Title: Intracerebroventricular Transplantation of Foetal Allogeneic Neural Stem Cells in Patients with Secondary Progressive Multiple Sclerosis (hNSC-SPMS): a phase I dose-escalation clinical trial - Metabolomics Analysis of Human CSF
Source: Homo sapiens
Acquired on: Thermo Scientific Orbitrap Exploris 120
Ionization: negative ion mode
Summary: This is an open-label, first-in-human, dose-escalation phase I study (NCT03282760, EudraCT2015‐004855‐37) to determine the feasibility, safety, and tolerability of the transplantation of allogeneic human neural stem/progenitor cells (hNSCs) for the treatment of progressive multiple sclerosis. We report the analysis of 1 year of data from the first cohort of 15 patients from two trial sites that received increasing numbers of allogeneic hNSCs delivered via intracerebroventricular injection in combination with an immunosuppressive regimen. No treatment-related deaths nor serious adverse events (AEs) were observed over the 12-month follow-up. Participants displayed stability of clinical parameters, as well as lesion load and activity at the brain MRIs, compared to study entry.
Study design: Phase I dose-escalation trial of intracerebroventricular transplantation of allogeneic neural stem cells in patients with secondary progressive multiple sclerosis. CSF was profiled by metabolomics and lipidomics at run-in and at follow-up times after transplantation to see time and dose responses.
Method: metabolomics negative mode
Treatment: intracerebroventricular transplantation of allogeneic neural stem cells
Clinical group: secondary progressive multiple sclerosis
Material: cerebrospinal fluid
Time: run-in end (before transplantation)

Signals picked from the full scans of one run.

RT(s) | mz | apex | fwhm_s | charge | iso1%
125 | 715.1261 | 1.1e5 | 1 | - | -
125 | 894.1558 | 1.1e5 | 3 | - | -
125 | 201.9575 | 1.0e5 | 3 | - | -
125 | 497.1673 | 9.6e4 | 2 | - | -
125 | 164.9286 | 8.5e4 | 3 | - | -
125 | 671.1176 | 8.4e4 | 5 | - | -
125 | 497.1285 | 7.9e4 | 1 | - | -
125 | 761.5811 | 7.5e4 | 2 | - | -
125 | 89.0244 | 4.7e5 | 2 | - | -
125 | 167.8367 | 4.4e5 | 2 | - | -
125 | 403.2886 | 3.9e5 | 6 | 1 | 29
125 | 375.0787 | 3.3e5 | 1 | - | -
125 | 366.1678 | 2.5e5 | 3 | - | -
125 | 444.2456 | 2.4e5 | 2 | - | -
125 | 363.0602 | 1.9e5 | 1 | - | -
125 | 816.5761 | 1.8e5 | 5 | 1 | 60
125 | 136.9669 | 1.8e5 | 9 | - | -
125 | 281.2486 | 1.4e5 | 7 | - | -
125 | 593.3731 | 1.2e5 | 3 | - | -
125 | 451.0225 | 1.1e5 | 1 | - | -
125 | 471.2636 | 1.1e5 | 2 | - | -
125 | 527.2532 | 1.1e5 | 3 | - | -
125 | 248.0799 | 1.0e5 | 8 | - | -
125 | 445.1384 | 9.9e4 | 3 | - | -
125 | 669.1749 | 9.5e4 | 6 | - | -
125 | 855.6593 | 9.5e4 | 5 | - | -
125 | 307.2003 | 8.9e4 | 6 | - | -
125 | 536.3809 | 7.2e4 | 2 | - | -
125 | 363.1851 | 7.1e4 | 1 | - | -
125 | 327.2178 | 6.8e4 | 3 | - | -
125 | 156.9123 | 3.2e5 | 5 | - | -
125 | 357.2283 | 2.9e5 | 2 | - | -
125 | 205.0870 | 2.1e5 | 1 | - | -
125 | 155.1078 | 1.6e5 | 4 | - | -
125 | 743.1392 | 1.5e5 | 5 | 1 | 70
125 | 467.2322 | 1.4e5 | 5 | - | -
125 | 226.8014 | 9.0e4 | 4 | - | -
125 | 287.2228 | 8.6e4 | 5 | - | -
125 | 435.2783 | 8.3e4 | 6 | - | -
126 | 365.2647 | 1.2e6 | 6 | 1 | 19
126 | 533.4064 | 1.0e6 | 5 | - | -
126 | 519.3907 | 6.2e5 | 4 | 1 | 30
126 | 367.0294 | 5.2e5 | 2 | - | -
126 | 417.3406 | 5.0e5 | 5 | - | -
126 | 411.1696 | 4.3e5 | 6 | 1 | 18
126 | 352.2067 | 3.9e5 | 6 | - | -
126 | 392.3094 | 3.4e5 | 5 | - | -
126 | 917.4795 | 2.9e5 | 1 | - | -
126 | 672.1002 | 2.7e5 | 3 | - | -
126 | 449.2945 | 2.6e5 | 2 | - | -
126 | 324.2182 | 2.6e5 | 1 | - | -
126 | 179.0714 | 2.5e5 | 1 | - | -
126 | 596.1020 | 2.3e5 | 3 | - | -
126 | 509.3620 | 2.2e5 | 4 | - | -
126 | 673.0977 | 2.1e5 | 2 | 1 | 51
126 | 454.2742 | 2.0e5 | 6 | - | -
126 | 525.2013 | 2.0e5 | 5 | - | -
126 | 253.2173 | 1.8e5 | 7 | - | -
126 | 893.1562 | 1.5e5 | 2 | - | -
126 | 315.2178 | 1.4e5 | 2 | - | -
126 | 216.8538 | 1.3e5 | 4 | - | -
126 | 474.4065 | 1.3e5 | 2 | - | -
126 | 201.9061 | 1.3e5 | 5 | - | -
126 | 729.1415 | 1.2e5 | 5 | - | -
126 | 359.2624 | 1.0e5 | 4 | - | -
126 | 68.9958 | 9.1e4 | 10 | - | -
126 | 295.0859 | 8.9e4 | 1 | - | -
126 | 804.1971 | 8.8e4 | 6 | - | -
126 | 611.3838 | 8.6e4 | 2 | - | -
126 | 427.1821 | 7.2e4 | 4 | - | -
126 | 806.5913 | 6.8e4 | 8 | - | -
126 | 185.1547 | 6.4e4 | 5 | - | -
126 | 446.1704 | 4.6e5 | 4 | - | -
126 | 166.0510 | 4.2e5 | 2 | - | -
126 | 306.1967 | 3.8e5 | 5 | - | -
126 | 335.1174 | 3.8e5 | 1 | - | -
126 | 367.1609 | 2.4e5 | 6 | - | -
126 | 177.0921 | 2.4e5 | 3 | - | -
126 | 211.1272 | 1.4e5 | 4 | - | -
126 | 669.1206 | 1.4e5 | 4 | 1 | 65
126 | 392.3175 | 1.2e5 | 5 | - | -
126 | 368.2186 | 9.2e4 | 1 | - | -
126 | 78.9189 | 4.4e5 | 16 | - | -
127 | 357.0139 | 7.6e5 | 1 | - | -
127 | 301.0058 | 1.4e6 | 2 | - | -
127 | 243.0356 | 1.2e6 | 1 | - | -
127 | 387.0971 | 1.1e6 | 1 | - | -
127 | 300.9815 | 8.4e5 | 1 | - | -
127 | 93.0188 | 8.4e5 | 2 | - | -
127 | 844.6071 | 6.9e5 | 3 | - | -
127 | 221.0488 | 6.8e5 | 2 | - | -
127 | 151.0065 | 4.6e5 | 2 | - | -
127 | 383.1567 | 3.9e5 | 2 | - | -
128 | 286.0646 | 1.1e6 | 2 | - | -
128 | 361.0631 | 1.1e6 | 2 | - | -
128 | 301.0776 | 9.8e5 | 1 | - | -
128 | 167.0201 | 8.5e5 | 1 | - | -
128 | 287.0620 | 8.3e5 | 2 | - | -
128 | 195.1390 | 3.8e5 | 1 | - | -
128 | 443.1958 | 3.5e5 | 7 | - | -
128 | 545.2643 | 3.1e5 | 1 | - | -
128 | 335.1174 | 2.1e5 | 1 | - | -
128 | 263.0597 | 9.1e5 | 1 | - | -
128 | 417.3223 | 4.4e5 | 2 | - | -
128 | 743.1391 | 3.5e5 | 7 | - | -
128 | 247.8429 | 2.7e5 | 1 | - | -
128 | 169.0659 | 1.8e5 | 1 | - | -
128 | 182.9550 | 1.5e5 | 1 | - | -
128 | 143.1078 | 1.3e5 | 3 | - | -
128 | 119.9470 | 1.2e5 | 2 | - | -
129 | 449.0434 | 1.4e6 | 1 | - | -
129 | 357.0138 | 1.3e6 | 2 | 1 | 28
129 | 530.0496 | 8.6e5 | 1 | - | -
129 | 429.1801 | 4.0e5 | 6 | - | -
129 | 846.6223 | 3.9e5 | 6 | - | -
129 | 203.1077 | 3.9e5 | 1 | - | -
129 | 147.9465 | 3.1e5 | 2 | - | -
129 | 386.2549 | 2.7e5 | 1 | - | -
129 | 366.1679 | 2.7e5 | 1 | - | -
129 | 352.2014 | 2.7e5 | 1 | - | -
129 | 245.8450 | 2.6e5 | 2 | - | -
129 | 501.0512 | 2.6e5 | 2 | - | -
129 | 180.9568 | 2.6e5 | 5 | - | -
129 | 465.0747 | 2.6e5 | 2 | - | -
129 | 101.0244 | 2.2e5 | 3 | - | -
129 | 816.5762 | 2.0e5 | 5 | - | -
129 | 417.2678 | 1.9e5 | 3 | - | -
129 | 224.8035 | 1.6e5 | 7 | - | -
129 | 528.0705 | 1.6e5 | 1 | - | -
129 | 502.0513 | 1.5e5 | 2 | - | -
129 | 611.3837 | 1.3e5 | 1 | - | -
129 | 594.1219 | 9.9e4 | 1 | - | -
129 | 465.3071 | 4.3e5 | 8 | - | -
129 | 65.0145 | 4.1e5 | 1 | - | -
129 | 454.2742 | 3.3e5 | 9 | - | -
129 | 313.2021 | 2.9e5 | 2 | - | -
129 | 871.6903 | 2.4e5 | 5 | - | -
129 | 412.9980 | 1.6e5 | 2 | - | -
129 | 870.6775 | 1.5e5 | 1 | - | -
129 | 412.1703 | 1.4e5 | 1 | - | -
129 | 459.1368 | 9.8e4 | 3 | - | -
129 | 169.1234 | 1.2e6 | 2 | - | -
129 | 383.1747 | 5.1e5 | 9 | - | -
129 | 89.0244 | 4.9e5 | 4 | - | -
129 | 426.3589 | 2.6e5 | 3 | - | -
129 | 302.0226 | 2.3e5 | 2 | - | -
129 | 368.2653 | 1.7e5 | 2 | - | -
129 | 461.1161 | 5.7e5 | 9 | - | -
129 | 467.2323 | 5.1e5 | 2 | - | -
129 | 411.0011 | 4.7e5 | 2 | - | -
129 | 121.0295 | 1.3e5 | 7 | - | -
130 | 277.0333 | 8.0e5 | 1 | - | -
130 | 207.1391 | 6.0e5 | 2 | - | -
130 | 168.0196 | 4.3e5 | 1 | - | -
130 | 301.0057 | 4.1e5 | 1 | - | -
130 | 169.0170 | 3.6e5 | 1 | - | -
130 | 462.1160 | 3.6e5 | 2 | - | -
130 | 225.7960 | 3.4e5 | 3 | - | -
130 | 495.2998 | 3.1e5 | 1 | - | -
130 | 820.6074 | 2.6e5 | 5 | - | -
130 | 103.0401 | 2.4e5 | 8 | - | -
130 | 593.1223 | 2.1e5 | 2 | - | -
130 | 115.0401 | 1.8e5 | 6 | - | -
130 | 195.0151 | 1.5e5 | 1 | - | -
130 | 214.8327 | 1.2e5 | 2 | - | -
130 | 167.8367 | 5.6e5 | 6 | - | -
130 | 443.1415 | 5.0e5 | 7 | - | -
130 | 685.1515 | 3.8e5 | 2 | 1 | 56
130 | 455.2141 | 3.1e5 | 1 | - | -
130 | 675.0950 | 2.8e5 | 2 | - | -
130 | 469.2922 | 2.3e5 | 2 | - | -
130 | 745.1376 | 1.9e5 | 6 | - | -
130 | 359.2624 | 1.7e5 | 3 | - | -
130 | 799.1239 | 1.5e5 | 3 | - | -
130 | 745.1186 | 3.8e5 | 2 | - | -
130 | 869.6749 | 3.2e5 | 3 | - | -
130 | 509.2613 | 1.7e5 | 6 | - | -
130 | 817.5793 | 1.3e5 | 5 | - | -
130 | 393.3121 | 1.0e5 | 2 | - | -
131 | 453.2710 | 1.4e6 | 15 | - | -
131 | 470.2611 | 1.3e6 | 7 | 1 | 29
131 | 463.3281 | 9.1e5 | 1 | - | -
131 | 446.1704 | 7.8e5 | 8 | 1 | 27
131 | 253.0753 | 7.5e5 | 1 | - | -
131 | 565.3962 | 3.9e5 | 1 | - | -
131 | 225.1107 | 3.4e5 | 1 | - | -
131 | 120.0316 | 3.0e5 | 7 | - | -
131 | 127.8973 | 1.4e5 | 6 | - | -
131 | 481.1152 | 1.1e5 | 5 | - | -
131 | 445.2390 | 1.1e6 | 14 | - | -
131 | 375.0598 | 9.1e5 | 1 | - | -
131 | 239.1265 | 7.2e5 | 1 | - | -
131 | 444.2454 | 6.4e5 | 8 | - | -
131 | 377.0037 | 5.0e5 | 1 | - | -
131 | 454.0686 | 2.6e5 | 1 | - | -
131 | 744.1394 | 1.9e5 | 5 | - | -
131 | 823.1153 | 1.9e5 | 1 | - | -
131 | 503.0691 | 1.2e5 | 4 | - | -
131 | 136.8932 | 1.1e5 | 2 | - | -
131 | 198.0594 | 1.0e5 | 2 | - | -
131 | 367.1677 | 9.3e4 | 4 | - | -
131 | 457.1573 | 1.4e6 | 1 | - | -
131 | 449.0433 | 1.2e6 | 2 | 1 | 36
131 | 435.0820 | 1.2e6 | 1 | - | -
131 | 581.0496 | 1.0e6 | 1 | - | -
131 | 452.0723 | 7.3e5 | 1 | - | -
131 | 421.1483 | 7.2e5 | 11 | - | -
131 | 357.0681 | 3.6e5 | 1 | - | -
131 | 282.9950 | 3.1e5 | 2 | - | -
131 | 317.0545 | 1.9e5 | 2 | - | -
131 | 505.0512 | 1.8e5 | 1 | - | -
131 | 521.0825 | 1.6e5 | 1 | - | -
131 | 429.0469 | 1.6e5 | 2 | - | -
131 | 523.0621 | 1.5e5 | 1 | - | -
131 | 326.1876 | 1.3e5 | 3 | - | -
131 | 182.9549 | 1.0e5 | 2 | - | -
131 | 221.0668 | 9.8e4 | 2 | - | -
131 | 335.0033 | 1.1e6 | 1 | - | -
131 | 337.0004 | 4.9e5 | 1 | - | -
131 | 587.2206 | 4.9e5 | 1 | - | -
131 | 369.3011 | 3.3e5 | 4 | - | -
131 | 255.1966 | 3.2e5 | 2 | - | -
131 | 147.9588 | 1.8e5 | 3 | - | -
131 | 418.3256 | 1.4e5 | 4 | - | -
131 | 341.1968 | 1.3e5 | 4 | - | -
131 | 522.1375 | 1.2e5 | 6 | - | -
131 | 339.2360 | 1.2e5 | 4 | - | -
131 | 367.0469 | 1.2e5 | 2 | - | -
131 | 503.1626 | 1.1e5 | 6 | - | -
131 | 843.6590 | 8.0e4 | 2 | - | -
132 | 509.0645 | 8.3e5 | 1 | - | -
132 | 495.0487 | 6.0e5 | 1 | - | -
132 | 277.1809 | 3.0e5 | 1 | - | -
132 | 409.1360 | 2.7e5 | 2 | - | -
132 | 316.0571 | 2.6e5 | 2 | - | -
132 | 209.1547 | 2.3e5 | 1 | - | -
132 | 747.1161 | 1.8e5 | 2 | - | -
132 | 545.2639 | 1.7e5 | 4 | - | -
132 | 487.0171 | 1.4e5 | 3 | - | -
132 | 455.2673 | 1.1e5 | 2 | - | -
132 | 512.0387 | 1.0e5 | 3 | - | -
132 | 611.3291 | 8.6e4 | 4 | - | -
132 | 253.1809 | 2.8e5 | 2 | - | -
132 | 387.1251 | 2.7e5 | 2 | - | -
132 | 253.1444 | 2.1e5 | 2 | - | -
132 | 241.2173 | 1.7e5 | 7 | - | -
132 | 463.1131 | 1.5e5 | 4 | - | -
132 | 161.0458 | 8.6e5 | 1 | - | -
132 | 315.0215 | 3.7e5 | 1 | - | -
132 | 405.3042 | 2.2e5 | 7 | - | -
132 | 423.3058 | 1.7e5 | 2 | - | -
132 | 746.1185 | 1.6e5 | 3 | - | -
132 | 422.3123 | 1.5e5 | 3 | - | -
132 | 119.9470 | 1.5e5 | 4 | - | -
132 | 432.3413 | 1.3e5 | 4 | - | -
132 | 579.3577 | 1.2e5 | 3 | - | -
132 | 407.2655 | 1.0e6 | 13 | 1 | 24
132 | 375.0787 | 7.6e5 | 1 | - | -
132 | 194.0823 | 4.9e5 | 1 | - | -
132 | 535.4030 | 2.1e5 | 3 | - | -
132 | 284.2676 | 2.0e5 | 5 | - | -
132 | 441.2630 | 1.7e5 | 4 | - | -
132 | 116.9725 | 1.5e5 | 5 | - | -
132 | 66.0098 | 1.2e5 | 4 | - | -
132 | 472.2574 | 1.2e5 | 3 | - | -
132 | 94.9251 | 1.0e5 | 4 | - | -
132 | 497.1675 | 9.9e4 | 2 | - | -
132 | 955.1202 | 9.8e4 | 2 | - | -
132 | 112.0517 | 8.2e4 | 3 | - | -
132 | 384.1764 | 7.3e4 | 2 | - | -
133 | 519.3907 | 9.8e5 | 5 | 1 | 36
133 | 327.2178 | 7.9e5 | 2 | 1 | 20
133 | 313.2385 | 7.9e5 | 1 | - | -
133 | 670.1755 | 3.2e5 | 4 | - | -
133 | 655.1596 | 2.8e5 | 4 | - | -
133 | 281.2486 | 2.2e5 | 7 | - | -
133 | 387.2936 | 1.6e5 | 4 | - | -
133 | 527.2533 | 1.3e5 | 7 | - | -
133 | 381.0295 | 1.2e5 | 2 | - | -
133 | 448.1671 | 1.0e5 | 1 | - | -
133 | 143.1078 | 9.4e4 | 2 | - | -
133 | 237.1498 | 7.5e4 | 2 | - | -
133 | 417.3406 | 1.0e6 | 5 | 1 | 26
133 | 403.2886 | 7.2e5 | 8 | 1 | 27
133 | 311.0630 | 6.8e5 | 1 | - | -
133 | 431.3377 | 5.7e5 | 2 | - | -
133 | 473.3852 | 4.4e5 | 6 | - | -
133 | 421.3091 | 4.1e5 | 3 | - | -
133 | 135.8948 | 3.5e5 | 6 | - | -
133 | 253.2172 | 3.0e5 | 7 | 1 | 29
133 | 329.2884 | 2.9e5 | 4 | - | -
133 | 149.0608 | 2.3e5 | 1 | - | -
133 | 352.2014 | 2.1e5 | 4 | - | -
133 | 519.1034 | 1.6e5 | 5 | - | -
133 | 92.9280 | 1.5e5 | 4 | - | -
133 | 393.1046 | 1.5e5 | 3 | - | -
133 | 940.1620 | 1.4e5 | 3 | - | -
133 | 594.3756 | 1.3e5 | 3 | - | -
133 | 672.1721 | 1.0e5 | 2 | - | -
133 | 271.2278 | 1.0e5 | 1 | - | -
133 | 612.4039 | 9.4e4 | 2 | - | -
133 | 481.3022 | 8.9e4 | 2 | - | -
133 | 817.1576 | 8.7e4 | 2 | - | -
133 | 115.0765 | 8.1e4 | 2 | - | -
133 | 512.3613 | 7.9e4 | 1 | - | -
133 | 613.5597 | 7.5e4 | 2 | - | -
133 | 447.2965 | 7.3e4 | 2 | - | -
133 | 439.1832 | 6.5e4 | 2 | - | -
133 | 449.0433 | 1.2e6 | 2 | - | -
133 | 391.0194 | 1.0e6 | 1 | 1 | 26
133 | 517.0462 | 9.7e5 | 1 | 1 | 31
133 | 241.1809 | 6.8e5 | 1 | - | -
133 | 306.1968 | 6.6e5 | 4 | - | -
133 | 411.1696 | 6.4e5 | 8 | 1 | 18
133 | 463.0589 | 5.9e5 | 1 | - | -
133 | 449.2945 | 5.9e5 | 4 | 1 | 26
133 | 451.0402 | 3.4e5 | 1 | - | -
133 | 618.4766 | 3.0e5 | 1 | - | -
133 | 269.2122 | 2.8e5 | 3 | - | -
133 | 318.9798 | 2.6e5 | 1 | - | -
133 | 377.0037 | 2.6e5 | 1 | - | -
133 | 361.2780 | 2.5e5 | 4 | - | -
133 | 171.1027 | 1.6e5 | 6 | - | -
133 | 343.2674 | 1.5e5 | 4 | - | -
133 | 275.0544 | 1.3e5 | 3 | - | -
133 | 142.0203 | 1.1e5 | 3 | - | -
133 | 302.0054 | 1.1e5 | 2 | - | -
134 | 283.1551 | 9.4e5 | 1 | - | -
134 | 544.0652 | 3.3e5 | 1 | - | -
134 | 390.0939 | 2.7e5 | 2 | - | -
134 | 385.2598 | 2.4e5 | 2 | - | -
134 | 284.9744 | 2.2e5 | 2 | - | -
134 | 201.9062 | 1.9e5 | 2 | - | -
134 | 585.5283 | 1.3e5 | 3 | - | -
134 | 507.1214 | 1.1e5 | 5 | - | -
134 | 256.8463 | 1.1e5 | 3 | - | -
134 | 71.0139 | 7.7e4 | 3 | - | -
134 | 586.9872 | 7.7e4 | 1 | - | -
134 | 225.0076 | 1.0e6 | 2 | - | -
134 | 311.2228 | 9.2e5 | 2 | 1 | 23
134 | 240.0229 | 8.2e5 | 1 | - | -
134 | 405.2857 | 8.0e5 | 2 | - | -
134 | 392.3094 | 7.6e5 | 6 | - | -
134 | 315.2542 | 6.2e5 | 1 | - | -
134 | 669.1750 | 5.5e5 | 5 | - | -
134 | 391.2880 | 2.9e5 | 4 | - | -
134 | 593.3731 | 2.1e5 | 7 | - | -
134 | 331.0505 | 2.0e5 | 1 | - | -
134 | 433.0121 | 1.9e5 | 4 | - | -
134 | 611.4018 | 1.8e5 | 2 | - | -
134 | 153.8686 | 1.7e5 | 6 | - | -
134 | 381.2412 | 1.7e5 | 2 | - | -
134 | 656.1597 | 1.7e5 | 4 | - | -
134 | 226.0072 | 1.4e5 | 2 | - | -
134 | 397.2542 | 1.2e5 | 5 | - | -
134 | 614.3582 | 1.1e5 | 3 | - | -
134 | 134.0473 | 1.0e5 | 2 | - | -
134 | 939.1617 | 7.2e4 | 2 | - | -
134 | 893.1561 | 1.2e6 | 4 | 1 | 69
134 | 534.4093 | 1.0e6 | 5 | - | -
134 | 83.0502 | 5.8e5 | 1 | - | -
134 | 803.1060 | 4.2e5 | 4 | 1 | 67
134 | 501.4162 | 2.9e5 | 2 | - | -
134 | 617.4823 | 2.0e5 | 4 | - | -
134 | 897.1534 | 1.8e5 | 2 | - | -
134 | 671.1729 | 1.7e5 | 5 | - | -
134 | 391.2704 | 1.6e5 | 2 | - | -
134 | 501.1106 | 1.5e5 | 4 | - | -
134 | 525.0413 | 9.6e4 | 2 | - | -
134 | 226.9869 | 1.1e6 | 1 | - | -
134 | 389.0765 | 1.0e6 | 1 | - | -
134 | 435.0820 | 7.2e5 | 1 | - | -
134 | 426.0524 | 7.1e5 | 1 | - | -
134 | 225.1496 | 6.6e5 | 2 | - | -
134 | 339.1789 | 5.7e5 | 1 | - | -
134 | 330.0724 | 4.3e5 | 1 | - | -
134 | 127.0401 | 3.2e5 | 1 | - | -
134 | 821.1163 | 2.8e5 | 3 | 1 | 71
134 | 403.3247 | 2.5e5 | 4 | - | -
134 | 701.5942 | 1.9e5 | 4 | 1 | 55
134 | 474.3877 | 1.5e5 | 6 | - | -
134 | 163.0401 | 1.4e5 | 2 | - | -
134 | 647.1277 | 1.4e5 | 2 | - | -
134 | 223.0823 | 9.7e4 | 3 | - | -
135 | 183.1390 | 6.9e5 | 1 | - | -
135 | 449.0606 | 3.7e5 | 2 | - | -
135 | 161.9136 | 2.9e5 | 6 | - | -
135 | 166.9937 | 2.8e5 | 5 | - | -
135 | 160.9355 | 1.9e5 | 3 | - | -
135 | 354.2650 | 1.9e5 | 1 | - | -
135 | 389.0403 | 1.9e5 | 2 | - | -
135 | 526.2028 | 1.7e5 | 3 | - | -
135 | 421.2993 | 1.5e5 | 4 | - | -
135 | 136.8917 | 9.2e5 | 7 | - | -
135 | 243.1966 | 6.3e5 | 1 | - | -
135 | 302.9850 | 5.7e5 | 3 | - | -
135 | 125.8997 | 2.8e5 | 9 | - | -
135 | 379.2161 | 7.3e5 | 1 | - | -
135 | 469.2827 | 4.7e5 | 5 | - | -
135 | 136.8632 | 4.5e5 | 6 | - | -
